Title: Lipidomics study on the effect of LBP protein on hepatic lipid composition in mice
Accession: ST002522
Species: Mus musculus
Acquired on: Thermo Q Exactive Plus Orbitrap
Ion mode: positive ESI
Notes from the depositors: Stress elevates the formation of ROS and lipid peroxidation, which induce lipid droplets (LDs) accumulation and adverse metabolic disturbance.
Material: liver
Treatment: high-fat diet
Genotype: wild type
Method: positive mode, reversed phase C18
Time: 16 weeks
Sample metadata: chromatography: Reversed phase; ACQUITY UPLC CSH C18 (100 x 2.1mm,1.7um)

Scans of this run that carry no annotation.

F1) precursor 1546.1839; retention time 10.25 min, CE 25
184.074(100) 760.588(10) 786.604(9) 86.097(4) 185.078(3) 761.592(3) 787.607(3) 1546.188(2) 198.090(2) 125.000(2)

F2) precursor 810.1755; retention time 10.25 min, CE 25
184.074(100) 86.097(3) 331.773(2) 144.875(2) 397.830(2) 454.455(2) 725.346(2) 217.769(2)

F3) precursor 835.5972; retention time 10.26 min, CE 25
184.074(100) 652.529(35) 835.598(29) 776.522(20) 651.527(19) 146.982(17) 86.097(14) 650.523(12) 185.078(10) 775.522(7) 148.987(3) 630.546(2) 87.101(2) 649.522(2) 204.088(2) 125.000(2) 342.309(2) 147.986(2) 526.332(1) 629.539(1) 186.077(1) 774.518(1)

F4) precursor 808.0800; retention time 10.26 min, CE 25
184.074(100) 146.982(80) 649.520(69) 599.504(42) 782.570(39) 86.097(33) 773.513(30) 723.496(27) 650.524(18) 577.522(16) 185.078(12) 783.574(11) 600.507(11) 724.497(8) 774.516(7) 627.540(7) 341.308(4) 578.524(4) 81.071(3) 95.086(3) 125.001(3) 467.257(2)

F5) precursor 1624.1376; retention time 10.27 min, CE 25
184.074(100) 185.077(15) 811.607(9) 812.610(8) 832.586(7) 86.097(7) 649.520(7) 186.078(5) 773.512(4) 810.603(4) 813.613(4) 198.090(3) 125.001(2) 146.982(2) 526.330(2) 104.108(2) 506.363(1)

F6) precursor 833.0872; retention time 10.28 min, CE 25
649.519(100) 773.512(43) 146.982(34) 86.097(16) 627.538(9) 341.306(6) 489.239(3) 650.522(2) 85.943(1) 469.272(1) 95.087(1) 774.511(1)

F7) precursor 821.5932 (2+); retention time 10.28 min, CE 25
184.074(100) 649.520(27) 832.585(26) 146.982(24) 526.332(21) 650.523(18) 810.600(18) 833.590(17) 773.512(17) 86.097(16) 809.592(12) 774.517(11) 506.361(9) 626.524(9) 834.597(7) 627.531(7) 651.527(7) 625.521(6) 750.517(6) 808.583(6) 185.077(6) 194.059(5)

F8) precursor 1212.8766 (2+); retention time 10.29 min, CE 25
832.586(100) 649.520(67) 782.570(53) 773.513(49) 146.982(31) 833.590(22) 599.505(21) 723.497(20) 86.097(19) 650.524(13) 783.576(12) 774.509(9) 577.522(7) 1592.155(6) 627.539(5) 184.074(4) 198.090(4) 724.502(4) 600.508(3) 301.538(3) 92.507(3) 341.307(3)

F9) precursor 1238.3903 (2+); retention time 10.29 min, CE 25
832.586(100) 649.519(78) 773.512(54) 833.589(53) 650.523(33) 774.516(24) 146.982(22) 86.097(17) 834.592(7) 627.539(7) 1643.179(4) 198.090(3) 651.528(3) 775.513(3) 341.306(3) 92.506(3) 628.540(3) 184.074(2) 1642.184(2) 808.589(2) 489.240(2) 1644.174(2)

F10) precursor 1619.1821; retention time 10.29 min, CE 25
832.586(100) 649.519(92) 808.586(87) 146.982(65) 773.512(54) 625.519(52) 749.513(41) 86.097(40) 833.589(29) 650.523(24) 809.589(20) 774.516(16) 603.538(14) 198.090(13) 184.074(13) 626.524(10) 782.570(8) 750.516(8) 627.539(7) 599.504(5) 1619.193(5) 341.307(5)

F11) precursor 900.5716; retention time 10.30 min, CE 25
832.586(100) 649.519(97) 773.512(60) 146.982(23) 627.538(20) 86.096(13) 341.306(10) 489.242(3) 526.331(2) 506.363(2) 85.942(1) 220.037(1) 95.085(1) 203.179(1) 208.134(1)

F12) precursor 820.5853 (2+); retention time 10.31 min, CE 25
184.074(100) 649.520(93) 808.585(88) 832.585(86) 146.982(69) 625.520(67) 773.514(59) 749.513(52) 86.097(33) 194.058(20) 603.538(19) 627.536(12) 679.560(12) 637.516(5) 341.306(5) 504.346(5) 96.081(4) 651.532(4) 773.366(4) 85.944(3) 506.358(3) 92.507(3)

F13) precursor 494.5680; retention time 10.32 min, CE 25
494.568(100) 494.397(1) 494.737(1) 494.703(1) 494.432(1)

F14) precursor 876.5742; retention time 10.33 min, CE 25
808.586(100) 625.520(56) 749.513(48) 146.982(38) 603.538(18) 86.097(12) 504.345(3) 577.523(2) 467.259(2) 576.507(2) 530.359(1) 649.526(1) 526.329(1) 650.521(1) 202.138(1) 749.353(1) 478.329(1)

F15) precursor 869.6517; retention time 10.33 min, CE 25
184.074(100) 810.602(20) 809.591(11) 146.982(10) 626.523(7) 811.605(5) 86.097(5) 750.517(4) 784.576(4) 601.504(2) 185.078(2) 604.541(2) 190.185(2) 650.513(2) 126.859(2) 396.420(2) 731.106(2) 124.999(2) 110.921(1)

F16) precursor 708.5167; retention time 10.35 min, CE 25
607.394(100) 551.331(89) 663.457(84) 495.268(75) 607.504(5) 439.201(4) 462.435(3) 209.260(3) 369.729(2) 86.014(2) 363.290(2) 417.002(2) 421.137(2)

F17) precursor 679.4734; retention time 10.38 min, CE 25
679.464(100) 301.548(97) 393.568(42) 588.929(36) 85.625(36) 135.953(34) 305.457(33) 156.296(33) 326.508(32) 129.236(32) 111.386(30) 121.739(30) 110.400(29)

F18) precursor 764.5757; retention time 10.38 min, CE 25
102.129(100) 623.506(5) 184.074(4) 186.078(2) 185.077(2)

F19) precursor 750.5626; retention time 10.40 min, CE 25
88.113(100) 387.291(27) 364.262(7) 184.074(4) 626.523(4) 146.982(3) 93.071(2) 266.285(2) 81.071(2) 95.087(2) 279.270(1) 91.055(1) 121.102(1) 119.086(1) 107.086(1) 133.102(1)

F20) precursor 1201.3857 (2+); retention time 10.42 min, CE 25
808.585(100) 625.519(50) 749.512(44) 146.982(27) 809.589(21) 86.097(12) 603.537(11) 750.515(9) 626.523(9) 1594.184(5) 89.840(3) 1595.186(3) 604.542(2) 198.090(2) 800.620(2) 465.240(2) 83.277(1) 202.136(1) 1201.387(1)

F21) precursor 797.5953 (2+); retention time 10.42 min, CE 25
184.074(100) 808.584(28) 502.332(24) 625.520(19) 749.512(14) 786.604(14) 146.982(12) 86.097(11) 628.542(10) 506.363(10) 809.588(9) 603.537(6) 626.522(5) 787.607(5) 750.516(4) 185.078(3) 170.059(3) 503.334(3) 1092.849(3) 125.000(2) 797.599(2) 341.308(2)

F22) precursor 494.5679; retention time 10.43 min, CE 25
494.568(100) 301.545(3) 123.637(1) 446.333(1) 97.925(1)

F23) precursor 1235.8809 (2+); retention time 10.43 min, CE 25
808.586(100) 625.519(44) 749.512(41) 146.982(24) 809.588(23) 86.097(12) 603.538(10) 750.515(9) 626.523(9) 502.331(8) 1594.190(6) 592.229(4) 1235.890(4) 89.840(3) 1662.096(3) 1595.177(3) 506.363(3) 198.089(3) 604.542(2) 184.075(2) 1663.107(2) 876.497(2)

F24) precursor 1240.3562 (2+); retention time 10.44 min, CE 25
808.585(100) 625.519(61) 749.513(52) 146.982(35) 502.331(35) 86.097(25) 603.538(23) 1672.123(17) 809.588(17) 886.527(15) 184.074(15) 506.362(15) 1240.369(15) 840.522(12) 626.522(10) 1671.112(9) 750.512(8) 198.090(8) 885.529(8) 104.108(7) 890.615(6) 890.119(4)

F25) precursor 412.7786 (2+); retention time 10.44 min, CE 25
506.363(100) 337.206(58) 319.196(50) 86.097(10) 301.529(9) 360.222(8) 502.330(7) 447.288(7) 379.255(5) 270.644(4) 341.240(3) 163.016(2) 787.685(2) 365.779(2) 86.103(2) 203.920(2) 161.508(2) 81.429(2) 126.596(2) 156.345(2) 168.627(2)

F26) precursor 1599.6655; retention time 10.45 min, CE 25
184.074(100) 502.331(21) 86.097(14) 198.090(13) 1206.366(11) 506.363(9) 185.078(7) 786.603(6) 1206.855(6) 812.616(5) 787.607(5) 603.538(5) 104.108(5) 813.624(4) 840.524(3) 1599.650(3) 146.982(3) 808.587(3) 503.335(3) 1205.888(2) 125.000(2) 809.588(2)

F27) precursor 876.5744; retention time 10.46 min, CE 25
808.586(100) 625.519(66) 749.512(52) 146.982(37) 603.538(18) 86.097(12) 502.331(4) 465.239(2) 506.364(1) 202.136(1)

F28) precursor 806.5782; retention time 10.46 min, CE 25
184.074(100) 502.331(42) 506.364(29) 86.097(26) 503.335(21) 507.366(19) 806.577(14) 603.538(12) 663.945(10) 604.541(8) 766.479(5) 125.000(4) 664.445(4) 104.108(4) 765.482(3) 664.277(3) 443.261(3) 163.016(3) 95.086(3) 504.331(3) 523.821(3) 623.502(3)

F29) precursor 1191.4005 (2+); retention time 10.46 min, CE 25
184.074(100) 808.585(36) 809.589(21) 786.604(19) 625.519(19) 502.331(19) 749.513(16) 146.982(13) 86.097(11) 787.609(10) 750.517(8) 506.363(8) 626.524(8) 603.539(6) 1048.754(5) 185.078(5) 503.335(4) 198.090(3) 1573.202(3) 1572.187(2) 1049.255(2) 810.591(2)

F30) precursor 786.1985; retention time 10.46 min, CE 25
184.074(100) 617.725(4) 691.619(3) 554.652(3) 229.752(3) 170.114(3) 110.927(3)

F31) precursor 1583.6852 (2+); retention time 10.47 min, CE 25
184.074(100) 502.331(96) 808.583(74) 1583.663(58) 198.090(56) 1190.391(54) 1190.882(39) 86.097(36) 506.363(34) 786.603(30) 749.512(27) 809.587(23) 625.520(21) 1048.252(20) 603.537(18) 800.620(16) 146.982(15) 1048.756(11) 787.609(10) 750.513(10) 810.592(9) 626.523(9)

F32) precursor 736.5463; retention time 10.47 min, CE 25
184.074(100) 185.078(26) 551.330(24) 607.391(22) 663.452(15) 495.269(9) 168.036(6) 110.932(6) 186.080(6) 385.082(5) 496.860(5) 142.075(5) 352.983(5) 75.057(4) 81.948(4)

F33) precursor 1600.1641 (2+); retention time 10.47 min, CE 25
184.074(100) 502.331(24) 1206.863(19) 198.090(17) 86.097(15) 1206.371(14) 1600.157(11) 808.587(10) 506.363(10) 787.607(10) 786.603(9) 812.615(8) 813.622(8) 185.078(8) 603.538(7) 1207.350(7) 809.588(7) 104.108(6) 625.519(6) 503.334(5) 749.514(4) 840.525(4)

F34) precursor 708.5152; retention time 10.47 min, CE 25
607.394(100) 551.330(97) 663.456(78) 495.268(78) 439.205(8) 165.856(1) 708.513(1)

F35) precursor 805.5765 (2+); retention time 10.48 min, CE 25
805.576(100) 502.331(94) 506.363(77) 663.441(40) 603.538(35) 824.550(32) 1108.825(23) 86.097(20) 1104.790(16) 665.460(12) 948.545(12) 820.524(11) 622.485(9) 664.274(9) 765.477(8) 577.522(7) 521.301(6) 362.177(6) 443.259(6) 184.075(5) 746.473(5) 504.312(5)

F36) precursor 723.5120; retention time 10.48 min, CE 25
608.397(100) 552.330(86) 607.392(73) 495.268(71) 664.454(70) 551.329(66) 496.274(47) 663.455(36) 700.000(35) 599.506(33) 496.757(27) 483.709(25) 330.767(25) 378.452(24) 377.156(24) 444.889(24) 335.853(23)

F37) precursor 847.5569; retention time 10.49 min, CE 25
184.074(100) 502.331(70) 625.519(47) 808.583(46) 146.983(42) 749.513(34) 86.097(34) 506.361(30) 840.528(29) 603.533(20) 185.078(15) 575.503(11) 788.611(11) 284.001(10) 573.492(10) 503.336(10) 602.255(10) 443.256(6) 604.541(6) 787.604(6) 839.522(6) 809.588(6)

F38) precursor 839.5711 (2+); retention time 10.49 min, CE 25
870.558(100) 808.584(77) 625.519(63) 749.514(43) 184.074(43) 824.552(36) 146.983(34) 603.537(29) 502.331(25) 506.365(24) 86.097(24) 586.284(18) 301.543(12) 185.078(10) 687.535(8) 765.478(6) 590.320(5) 812.536(5) 219.699(4) 86.257(4) 146.275(4) 1355.568(4)

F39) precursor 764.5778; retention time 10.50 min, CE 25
102.129(100) 623.505(2)

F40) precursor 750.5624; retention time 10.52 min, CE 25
88.113(100) 184.074(6) 626.523(2) 146.983(1) 185.078(1) 387.292(1)

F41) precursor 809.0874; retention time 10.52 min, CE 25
625.519(100) 146.982(79) 749.512(63) 603.537(29) 86.097(24) 184.074(6) 465.239(5) 95.086(2) 81.071(2) 109.102(2) 469.271(1) 123.117(1) 524.312(1) 97.102(1) 502.332(1) 263.238(1)

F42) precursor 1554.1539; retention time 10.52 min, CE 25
184.074(100) 786.604(22) 812.520(7) 813.525(5) 762.505(4) 86.097(3) 763.506(3) 808.587(2) 146.982(2) 625.521(2) 749.509(1) 125.000(1) 809.585(1)

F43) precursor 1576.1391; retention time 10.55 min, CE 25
808.587(100) 625.519(50) 184.074(47) 749.513(43) 146.982(27) 807.513(22) 627.538(20) 806.511(18) 628.543(13) 179.983(12) 649.520(12) 603.537(11) 86.097(11) 341.306(11) 764.466(11) 650.522(9) 791.541(9) 164.009(8) 763.468(8) 790.541(8) 747.490(5) 343.197(5)

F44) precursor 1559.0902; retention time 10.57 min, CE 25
790.538(100) 649.519(79) 164.009(42) 747.496(33) 791.542(28) 650.522(19) 120.967(14) 627.537(12) 748.500(9) 341.306(6) 667.529(4) 87.835(3) 628.541(3) 463.223(3) 184.074(3) 443.255(2) 812.520(2) 145.998(2) 197.625(1) 83.053(1)

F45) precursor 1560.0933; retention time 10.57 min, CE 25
791.542(100) 790.538(93) 649.519(86) 650.522(82) 164.009(70) 747.496(34) 748.500(33) 120.967(27) 792.545(17) 627.538(13) 628.541(12) 651.526(11) 341.306(9) 749.502(5) 463.223(4) 668.534(4) 667.529(4) 87.946(3) 87.835(3) 342.310(3) 145.998(3) 443.254(2)

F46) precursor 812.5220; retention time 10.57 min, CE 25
184.074(100) 185.078(5) 86.097(4) 627.538(3) 125.000(3) 528.250(2) 186.078(2) 167.980(2) 463.224(1) 341.307(1)

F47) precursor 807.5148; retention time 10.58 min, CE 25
184.074(100) 807.513(46) 764.470(35) 179.983(31) 343.196(21) 344.200(15) 185.078(9) 86.097(6) 477.235(4) 666.482(4) 478.234(4) 136.941(3) 125.001(3) 763.462(3) 480.192(3) 161.972(2) 479.191(2) 361.207(2) 497.199(2) 498.206(2) 342.308(2) 400.226(2)

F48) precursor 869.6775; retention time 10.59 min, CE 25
102.129(100) 627.538(87) 341.306(24) 359.168(5) 360.171(5) 184.075(4) 203.180(3) 95.086(2) 330.282(2) 119.087(2) 97.102(2) 395.321(1) 81.071(1) 105.071(1) 156.878(1) 79.055(1) 109.102(1) 267.269(1) 133.102(1) 91.055(1) 763.463(1)

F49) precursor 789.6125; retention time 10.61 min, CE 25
184.074(100) 185.078(35) 186.078(25) 789.607(8) 86.097(4) 125.000(3) 187.081(3) 87.101(2)

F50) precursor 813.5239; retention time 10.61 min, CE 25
184.074(100) 813.520(73) 185.078(11) 167.980(6) 86.097(5) 529.251(3) 628.542(3) 528.247(3) 125.000(3) 464.226(3) 463.225(2) 770.480(2) 186.078(2) 185.991(2) 349.211(1) 341.306(1) 508.276(1) 627.544(1) 350.217(1) 509.283(1)

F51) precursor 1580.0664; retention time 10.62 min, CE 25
812.520(100) 184.074(18) 813.524(5) 649.518(4) 90.277(3) 528.248(3) 790.540(3) 810.601(3) 811.609(3) 463.225(3) 167.980(3) 627.535(2) 146.982(2) 809.589(2) 164.009(2) 788.519(2) 789.523(2) 769.477(1) 185.991(1) 625.520(1) 747.498(1) 508.279(1)

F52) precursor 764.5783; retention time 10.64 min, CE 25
102.129(100) 623.504(7) 184.074(3)

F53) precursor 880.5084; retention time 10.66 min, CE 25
812.520(100) 528.251(4) 463.223(4) 167.980(3) 184.074(2) 667.534(2) 769.480(2) 203.120(1) 443.255(1) 579.536(1) 508.276(1) 349.213(1) 185.992(1)

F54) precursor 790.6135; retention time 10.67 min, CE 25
649.519(100) 164.009(42) 184.074(35) 747.497(32) 120.967(21) 627.538(14) 341.306(8) 605.555(5) 463.223(4) 667.528(3) 443.254(3) 145.998(2) 95.087(1) 86.098(1) 203.182(1) 83.054(1) 461.268(1)

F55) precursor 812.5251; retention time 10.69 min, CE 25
184.074(100) 86.097(4) 125.001(2)

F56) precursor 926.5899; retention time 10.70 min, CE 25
858.602(100) 675.536(100) 799.527(66) 146.983(24) 86.097(16) 653.552(13) 812.517(5) 675.673(3) 75.058(3) 75.062(2) 552.347(2) 651.533(2) 599.142(2) 652.533(2) 110.918(2) 506.364(2) 120.093(2) 515.256(2) 359.024(2) 133.102(2) 105.112(1)

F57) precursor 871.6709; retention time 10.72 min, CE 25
184.074(100) 812.620(17) 86.097(3) 813.620(3) 185.077(2) 125.000(1)

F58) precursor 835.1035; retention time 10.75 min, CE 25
651.535(100) 146.982(65) 775.527(55) 86.097(22) 629.553(22) 184.074(5) 491.255(5) 95.086(2) 469.273(2) 81.071(1) 162.876(1) 109.102(1) 528.346(1) 652.536(1) 93.071(1)

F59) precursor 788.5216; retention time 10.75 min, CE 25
788.518(100) 184.074(64) 185.078(13) 167.980(7) 439.224(6) 504.248(6) 186.079(4) 86.097(3) 745.478(3) 443.255(3) 185.991(2) 329.244(2) 508.280(2) 325.212(2) 125.000(2) 197.120(1) 603.537(1) 461.206(1) 482.265(1) 197.142(1) 87.101(1)

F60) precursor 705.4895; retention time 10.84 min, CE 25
184.076(100) 144.868(93) 527.283(79)

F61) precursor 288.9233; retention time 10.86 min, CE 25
90.978(100) 220.935(55) 228.880(3) 271.171(2) 263.792(1) 122.126(1)

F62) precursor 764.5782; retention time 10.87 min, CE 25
102.129(100) 623.508(10) 184.075(10) 189.118(1) 230.015(1) 262.096(1)

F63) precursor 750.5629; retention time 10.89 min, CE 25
88.113(100) 184.074(6) 185.077(4) 186.079(3) 750.562(3) 152.816(2) 116.977(2) 447.671(2)
